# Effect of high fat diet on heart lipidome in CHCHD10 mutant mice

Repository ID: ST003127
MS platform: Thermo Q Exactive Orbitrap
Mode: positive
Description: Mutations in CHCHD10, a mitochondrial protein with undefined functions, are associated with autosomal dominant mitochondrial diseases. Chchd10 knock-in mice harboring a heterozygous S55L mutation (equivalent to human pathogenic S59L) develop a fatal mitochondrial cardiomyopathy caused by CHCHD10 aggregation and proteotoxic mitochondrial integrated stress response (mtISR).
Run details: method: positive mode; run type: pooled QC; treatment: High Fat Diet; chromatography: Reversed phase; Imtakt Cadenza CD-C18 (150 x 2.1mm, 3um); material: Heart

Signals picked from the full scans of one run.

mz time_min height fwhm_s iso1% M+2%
792.589 16.30 7.6e6 12 50 9
794.509 16.30 4.2e6 10 59 -
841.557 16.30 1.8e6 11 - -
391.284 16.30 1.3e6 12 - -
388.342 16.30 1.2e6 27 - -
728.518 16.32 4.2e6 8 46 -
744.493 16.32 1.2e6 5 - -
766.529 16.36 8.8e5 18 - -
824.616 16.36 7.6e5 10 - -
786.597 16.36 7.6e5 7 - -
819.609 16.36 6.6e5 7 - -
804.590 16.39 2.1e6 12 57 -
816.549 16.39 1.1e6 10 - -
880.581 16.39 9.8e5 7 - -
794.566 16.41 7.3e6 12 44 -
796.583 16.41 3.5e6 12 44 -
752.521 16.41 1.6e6 10 - -
780.551 16.41 1.5e6 12 - -
875.498 16.41 1.3e6 7 - -
685.564 16.41 7.7e5 8 - -
551.503 16.41 4.1e5 8 - -
840.554 16.43 3.2e6 19 - -
722.511 16.43 1.0e6 8 - -
522.598 16.46 1.6e6 12 52 -
754.534 16.46 1.1e6 11 - -
577.518 16.48 3.1e6 15 33 -
752.557 16.48 2.9e6 7 45 -
874.493 16.48 1.9e6 10 - -
753.526 16.48 1.0e6 7 - -
737.640 16.50 7.0e6 12 - -
937.663 16.50 1.5e6 8 - -
793.556 16.50 1.4e6 7 - -
746.512 16.52 5.9e6 11 45 -
766.572 16.52 5.4e6 11 62 -
820.522 16.52 2.6e6 8 65 -
372.319 16.55 1.8e6 11 - -
575.504 16.57 8.4e5 11 - -
850.560 16.59 2.7e6 9 - -
932.615 16.66 3.6e6 13 - -
341.305 16.68 4.8e6 9 - -
988.683 16.68 3.3e6 7 - -
583.324 16.68 2.3e6 8 - -
909.544 16.70 7.0e6 14 56 -
645.544 16.72 2.9e6 12 - -
734.510 16.72 2.5e6 9 - -
768.589 16.74 1.7e6 12 - -
913.579 16.77 5.0e6 13 73 -
623.479 16.77 2.9e6 11 - -
840.572 16.77 1.2e6 10 - -
865.641 16.79 4.1e6 9 48 -
884.615 16.79 1.8e6 7 - -
786.502 16.81 7.4e6 9 40 -
830.565 16.81 4.4e6 17 62 -
812.516 16.85 6.1e6 5 - -
891.654 16.85 2.1e6 6 - -
754.576 16.90 9.7e5 5 - -
551.503 16.98 3.1e6 7 - -
722.511 16.98 1.6e6 10 - -
796.524 17.00 3.4e6 10 - -
846.598 17.11 5.9e6 13 51 -
771.514 17.13 3.1e6 6 - -
822.542 17.15 2.4e6 13 - -
823.542 17.15 2.0e6 6 - -
826.559 17.17 6.2e6 14 43 -
789.596 17.17 1.4e6 9 - -
823.598 17.19 3.1e6 17 - -
799.548 17.19 2.2e6 6 - -
770.564 17.19 1.0e6 8 - -
804.549 17.22 2.1e6 13 - -
531.407 17.22 1.4e6 10 - -
706.540 17.22 1.3e6 16 - -
388.342 17.22 1.2e6 45 - -
820.546 17.26 8.4e6 12 44 -
762.504 17.26 5.4e6 9 47 -
724.528 17.26 3.2e6 10 - -
690.507 17.26 2.0e6 6 - -
856.582 17.26 1.3e6 5 - -
710.512 17.26 1.1e6 7 - -
734.561 17.26 1.1e6 10 - -
391.283 17.26 6.6e5 8 - -
814.571 17.28 4.1e6 9 76 -
641.302 17.28 1.5e6 6 - -
797.530 17.30 1.7e6 9 - -
814.612 17.30 1.6e6 5 - -
700.569 17.30 1.3e6 11 - -
599.503 17.32 7.3e6 11 32 -
778.535 17.34 4.0e6 14 52 -
867.656 17.34 2.7e6 10 - -
690.541 17.34 2.6e6 8 - -
930.604 17.40 5.2e6 11 49 -
853.643 17.40 1.8e6 6 - -
788.595 17.42 4.4e6 14 - -
744.555 17.42 2.7e6 7 - -
654.551 17.42 2.3e6 6 - -
691.544 17.42 1.6e6 9 - -
749.615 17.44 6.1e6 11 52 -
784.523 17.44 3.7e6 11 - -
653.550 17.44 3.0e6 13 - -
846.598 17.48 1.5e6 10 - -
605.540 17.50 3.8e6 11 - -
651.534 17.50 1.7e6 14 - -
730.594 17.50 1.3e6 9 - -
716.556 17.52 2.8e6 9 - -
797.528 17.52 2.0e6 9 31 -
912.564 17.52 1.4e6 11 - -
814.571 17.54 4.4e6 9 - -
775.593 17.54 1.6e6 11 - -
814.611 17.54 1.4e6 10 - -
738.621 17.54 1.2e6 5 - -
733.556 17.57 2.3e6 12 - -
576.571 17.57 1.8e6 9 - -
757.637 17.57 1.7e6 7 - -
391.283 17.57 1.4e6 7 - -
738.504 17.58 2.1e6 9 - -
641.550 17.58 1.4e6 7 - -
1191.772 17.58 1.2e6 10 - -
780.589 17.58 1.2e6 11 - -
372.319 17.58 1.2e6 16 - -
575.504 17.61 4.3e6 10 41 -
886.630 17.61 3.2e6 19 81 -
918.606 17.61 1.8e6 9 58 -
692.558 17.63 8.3e6 8 43 -
774.590 17.63 5.0e6 11 - -
823.563 17.63 6.4e5 6 - -
818.644 17.63 4.7e5 8 - -
848.614 17.65 1.7e6 10 - -
429.372 17.65 1.1e6 15 - -
364.260 17.67 2.6e6 10 - -
717.554 17.67 1.2e6 10 - -
747.601 17.69 7.1e6 10 - -
849.648 17.69 4.8e6 12 76 -
749.473 17.69 4.0e6 11 - -
786.481 17.69 3.4e6 13 51 -
536.503 17.69 2.2e6 11 - -
749.440 17.69 2.0e6 7 - -
818.569 17.71 2.4e6 12 54 -
806.645 17.71 1.7e6 4 - -
805.642 17.71 1.4e6 10 - -
527.296 17.71 1.3e6 8 - -
508.282 17.73 4.3e6 13 35 -
719.576 17.73 3.1e6 15 - -
804.552 17.73 2.9e6 13 57 -
518.493 17.73 2.7e6 10 22 -
386.277 17.73 2.2e6 11 - -
653.550 17.73 1.6e6 15 - -
601.519 17.75 3.8e6 11 46 -
807.637 17.75 2.5e6 8 - -
385.273 17.77 5.1e6 13 - -
526.293 17.77 3.1e6 13 - -
390.276 17.77 1.3e6 9 - -
718.571 17.78 6.2e6 12 - -
920.600 17.78 5.4e6 9 59 -
633.523 17.78 4.3e6 10 60 -
812.501 17.78 2.2e6 5 - -
531.407 17.78 1.5e6 17 - -
654.551 17.78 1.2e6 13 - -
875.661 17.81 2.6e6 9 78 -
954.607 17.83 4.0e6 7 64 -
591.534 17.85 4.2e6 7 55 -
656.570 17.89 4.0e6 10 - -
932.623 17.91 8.6e6 11 64 -
655.566 17.95 7.3e6 11 - -
889.580 17.95 4.5e6 14 - -
915.598 17.95 3.0e6 9 - -
629.548 17.97 8.8e6 14 47 -
834.752 17.97 5.8e6 13 - -
625.519 17.97 3.5e6 13 - -
536.165 17.99 2.8e6 7 - -
800.556 18.02 6.4e6 9 70 -
924.597 18.02 5.4e6 13 - -
858.586 18.02 4.5e6 18 - -
780.591 18.06 4.9e6 10 45 -
872.554 18.06 4.5e6 10 76 -
570.547 18.06 3.0e6 5 - -
741.524 18.06 2.0e6 8 - -
550.628 18.08 6.6e6 10 49 -
651.534 18.08 3.7e6 6 - -
778.568 18.08 3.4e6 9 - -
692.523 18.08 2.9e6 9 - -
814.533 18.08 2.7e6 5 - -
710.560 18.10 4.2e6 7 - -
806.568 18.12 4.3e6 21 50 -
531.407 18.12 1.3e6 10 - -
862.631 18.14 7.9e6 11 60 -
806.604 18.14 7.3e6 9 63 -
746.509 18.14 6.6e6 9 51 -
583.508 18.14 3.9e6 10 48 -
502.292 18.14 1.6e6 9 - -
603.535 18.14 1.5e6 19 - -
484.282 18.16 1.3e6 6 - -
508.582 18.18 6.6e6 10 46 -
655.566 18.18 2.3e6 9 - -
762.539 18.21 5.1e6 10 63 -
772.525 18.21 4.8e6 12 44 -
780.552 18.21 4.6e6 9 43 -
896.599 18.21 3.1e6 5 58 -
890.654 18.21 2.5e6 8 - -
361.273 18.21 2.0e6 7 - -
818.567 18.23 3.6e6 7 - -
865.578 18.23 2.3e6 7 - -
